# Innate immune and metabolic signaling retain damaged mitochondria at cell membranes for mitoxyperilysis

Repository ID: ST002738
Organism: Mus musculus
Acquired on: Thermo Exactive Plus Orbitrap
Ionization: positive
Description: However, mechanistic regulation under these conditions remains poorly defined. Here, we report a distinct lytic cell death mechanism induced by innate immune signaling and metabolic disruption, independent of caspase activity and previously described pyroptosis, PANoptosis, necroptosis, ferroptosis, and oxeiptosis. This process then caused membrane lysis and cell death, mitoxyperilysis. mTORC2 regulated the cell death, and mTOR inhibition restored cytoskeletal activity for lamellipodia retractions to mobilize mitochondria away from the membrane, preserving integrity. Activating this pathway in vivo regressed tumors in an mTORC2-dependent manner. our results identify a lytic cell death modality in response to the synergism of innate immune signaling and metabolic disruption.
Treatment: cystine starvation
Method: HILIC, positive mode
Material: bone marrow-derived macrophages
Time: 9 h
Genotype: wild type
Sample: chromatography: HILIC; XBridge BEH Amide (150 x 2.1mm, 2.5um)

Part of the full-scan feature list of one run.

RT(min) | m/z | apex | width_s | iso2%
1.95 | 76.0392 | 7.2e5 | 9 | -
1.95 | 121.0634 | 7.1e5 | 9 | -
1.95 | 96.0555 | 7.1e5 | 9 | -
1.95 | 96.0681 | 6.6e5 | 9 | -
1.95 | 95.0603 | 6.5e5 | 9 | -
1.95 | 95.0239 | 6.2e5 | 14 | -
1.95 | 138.1024 | 5.6e5 | 19 | -
1.95 | 112.0630 | 5.2e5 | 12 | -
1.95 | 83.0239 | 5.1e5 | 11 | -
1.95 | 79.0290 | 5.0e5 | 14 | -
1.95 | 119.0814 | 4.7e5 | 9 | -
1.95 | 111.0664 | 4.5e5 | 14 | -
1.95 | 181.1081 | 4.2e5 | 21 | -
1.95 | 69.0447 | 4.0e5 | 9 | -
1.95 | 97.0634 | 4.0e5 | 11 | -
1.95 | 125.0707 | 3.8e5 | 9 | -
1.95 | 299.2933 | 3.8e5 | 98 | -
1.95 | 108.0680 | 3.7e5 | 9 | -
1.95 | 119.0854 | 3.3e5 | 11 | -
1.95 | 84.0443 | 3.0e5 | 9 | -
1.95 | 151.0976 | 3.0e5 | 9 | -
1.95 | 134.0711 | 3.0e5 | 65 | -
1.95 | 148.0867 | 2.5e5 | 9 | -
1.95 | 153.0769 | 2.4e5 | 21 | -
1.95 | 75.0552 | 2.4e5 | 14 | -
1.95 | 109.0759 | 2.2e5 | 9 | -
1.95 | 93.0446 | 2.2e5 | 11 | -
1.99 | 109.1011 | 2.9e5 | 14 | -
2.02 | 312.2887 | 1.3e6 | 19 | -
2.18 | 182.1649 | 7.8e5 | 216 | -
2.18 | 74.0797 | 3.9e5 | 21 | -
2.26 | 74.1130 | 4.6e5 | 35 | -
2.41 | 86.0428 | 6.8e5 | 19 | -
2.41 | 124.1230 | 3.2e5 | 21 | -
2.53 | 124.0505 | 5.9e5 | 12 | -
2.72 | 124.0764 | 1.2e6 | 16 | -
2.72 | 99.0790 | 7.4e5 | 28 | -
2.72 | 229.1581 | 3.3e5 | 42 | -
2.72 | 263.2361 | 2.4e5 | 44 | -
2.84 | 125.0830 | 2.2e6 | 28 | -
